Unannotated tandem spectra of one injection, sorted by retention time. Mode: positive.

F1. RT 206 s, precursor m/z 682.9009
moz = np.array([87.0481,89.0592,133.0842,177.1192,192.1200,353.1503,674.3885,674.8929,681.3435,682.8975])
i = np.array([3524,8080,2953,4040,3004,4040,4609,7358,4662,9999])

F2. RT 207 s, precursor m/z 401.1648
moz = np.array([167.0694,207.0610,217.0873,328.1115,330.1145,331.1210,356.1178,383.1512,398.7000,399.2109])
i = np.array([8722,4283,9470,4509,6767,6238,4283,9999,5035,6915])

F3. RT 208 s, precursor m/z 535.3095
moz = np.array([89.0598,133.0822,135.0762,203.1136,305.1685,481.2609,532.6176,532.9250,533.2888,535.3103])
i = np.array([545,405,298,242,238,270,233,252,969,9999])

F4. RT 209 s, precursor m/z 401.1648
moz = np.array([89.0604,167.0686,217.0859,241.1086,299.1562,323.1279,357.1456,383.1309,399.1974,399.3056])
i = np.array([1022,1230,1403,884,866,1039,901,935,9999,1247])

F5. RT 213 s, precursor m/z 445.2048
moz = np.array([89.0613,133.0868,165.0596,179.0737,275.1088,387.1991,391.2473,427.1915,443.2240,445.2045])
i = np.array([632,566,250,255,363,359,316,373,2226,9999])

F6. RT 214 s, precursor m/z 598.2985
moz = np.array([89.0578,125.0010,133.0862,177.1143,184.0733,185.0750,595.2583,595.3362,596.3143,598.2988])
i = np.array([510,522,1866,490,9999,713,471,2013,675,5327])

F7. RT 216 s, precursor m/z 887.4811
moz = np.array([442.2049,461.2559,561.2502,645.1967,733.2515,825.4744,841.4984,884.8697,885.4669,887.4805])
i = np.array([284,236,236,260,307,337,307,260,816,9999])

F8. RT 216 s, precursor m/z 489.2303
moz = np.array([127.0677,133.0881,161.0654,179.0717,215.1272,269.1442,319.1420,452.2902,487.2486,489.2320])
i = np.array([388,590,458,357,450,419,489,395,1233,9999])

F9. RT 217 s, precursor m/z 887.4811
moz = np.array([201.1195,267.1529,390.2074,465.2314,562.7226,842.4896,883.5349,883.6198,885.4628,887.4808])
i = np.array([408,255,287,261,255,401,299,261,803,9999])

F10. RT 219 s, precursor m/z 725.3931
moz = np.array([89.0584,133.0870,316.1931,369.1638,385.1836,423.1103,435.2339,537.2949,722.4370,725.3937])
i = np.array([204,136,111,113,109,104,111,129,127,9999])

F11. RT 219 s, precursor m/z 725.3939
moz = np.array([89.0605,215.1272,537.2881,538.2854,630.3599,705.3965,722.3596,722.4446,723.4576,725.3926])
i = np.array([84,175,89,117,89,105,133,145,86,9999])

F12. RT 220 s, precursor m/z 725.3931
moz = np.array([133.0824,215.1282,263.0645,312.0580,537.2891,642.5669,713.8903,723.3597,723.4469,725.3923])
i = np.array([90,104,77,67,78,67,80,173,86,9999])

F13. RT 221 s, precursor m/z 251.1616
moz = np.array([107.0860,109.1005,183.0309,189.0379,193.0984,207.0528,211.1456,214.0801,233.1542,251.1629])
i = np.array([699,593,635,657,657,635,614,742,1102,9999])

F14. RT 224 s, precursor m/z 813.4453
moz = np.array([89.0568,215.1293,216.1337,260.1521,323.0882,625.3384,809.4935,810.4972,811.4244,813.4458])
i = np.array([90,140,114,87,69,243,144,126,108,9999])

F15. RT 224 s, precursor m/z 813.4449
moz = np.array([215.1301,625.3398,626.3367,792.4688,809.4971,810.4537,810.4969,811.4213,811.5029,813.4448])
i = np.array([118,93,71,76,248,84,148,78,69,9999])

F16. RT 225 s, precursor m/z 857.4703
moz = np.array([215.1278,216.1116,347.2034,669.3665,837.5096,853.4973,854.5267,855.0071,855.5264,857.4714])
i = np.array([181,87,88,131,87,191,221,113,173,9999])

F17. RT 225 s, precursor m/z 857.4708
moz = np.array([89.0595,133.0894,215.1301,259.1515,670.3698,836.4918,853.5220,854.5331,855.5048,857.4702])
i = np.array([76,99,129,71,94,65,266,177,84,9999])

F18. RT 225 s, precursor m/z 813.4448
moz = np.array([133.0891,259.1631,625.3371,792.4561,792.4982,809.4304,809.4907,810.4900,811.4141,813.4454])
i = np.array([79,69,178,84,72,128,198,115,119,9999])

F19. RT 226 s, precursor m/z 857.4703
moz = np.array([89.0597,133.0866,215.1291,669.3693,836.4952,853.5253,854.5258,855.4182,855.5245,857.4720])
i = np.array([62,60,184,153,75,272,134,51,65,9999])

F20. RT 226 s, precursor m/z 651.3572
moz = np.array([89.0605,133.0879,149.0939,184.0766,215.1286,295.1310,463.2607,640.2657,649.3646,651.3564])
i = np.array([173,263,122,151,163,190,134,120,251,9999])

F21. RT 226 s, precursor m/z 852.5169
moz = np.array([89.0585,133.0867,177.1119,215.1272,259.1529,347.2043,669.3661,835.4942,849.4016,852.5168])
i = np.array([967,1151,1324,6747,2186,1016,967,1034,764,9999])

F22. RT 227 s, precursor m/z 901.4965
moz = np.array([89.0607,215.1268,216.1330,713.3956,897.5437,898.5483,898.6186,899.4564,899.5436,901.4974])
i = np.array([67,246,123,91,317,210,76,73,88,9999])

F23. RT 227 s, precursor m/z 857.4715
moz = np.array([89.0592,215.1304,416.1420,669.3618,670.4007,853.4404,853.5129,854.4586,854.5139,857.4715])
i = np.array([68,193,81,142,63,67,96,78,150,9999])

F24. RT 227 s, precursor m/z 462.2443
moz = np.array([199.1358,215.1297,303.1804,374.1882,442.2439,442.7556,459.2441,459.7377,460.2415,462.2434])
i = np.array([471,1266,436,557,1449,760,1393,1413,831,9999])

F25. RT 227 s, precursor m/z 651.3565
moz = np.array([184.0747,349.1951,365.1996,369.1747,493.2639,624.8043,648.3566,649.3100,649.3508,651.3564])
i = np.array([265,270,300,239,270,270,453,249,448,9999])

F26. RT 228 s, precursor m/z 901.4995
moz = np.array([89.0623,177.1077,215.1295,471.2072,713.3892,880.5172,897.5355,898.5510,899.4839,901.4973])
i = np.array([84,61,176,57,66,67,321,263,71,9999])

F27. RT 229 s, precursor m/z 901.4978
moz = np.array([133.0856,145.0846,215.1295,259.1537,303.1838,881.5225,897.5441,898.4625,898.5455,901.4966])
i = np.array([90,61,203,73,74,72,302,64,223,9999])

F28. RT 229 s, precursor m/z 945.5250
moz = np.array([167.0708,215.1294,535.3307,669.3641,757.4208,941.5682,942.5185,942.5627,943.5729,945.5234])
i = np.array([68,441,81,71,113,446,95,167,140,9999])

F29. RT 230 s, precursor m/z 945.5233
moz = np.array([89.0592,177.1121,215.1314,757.4128,924.5522,941.5712,942.5679,943.4482,943.5755,945.5226])
i = np.array([77,73,241,156,62,366,268,66,95,9999])

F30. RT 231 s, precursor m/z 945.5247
moz = np.array([191.0690,215.1295,216.1306,259.1555,280.1240,757.4236,941.5687,942.5779,943.5344,945.5233])
i = np.array([98,146,111,98,90,162,413,240,109,9999])
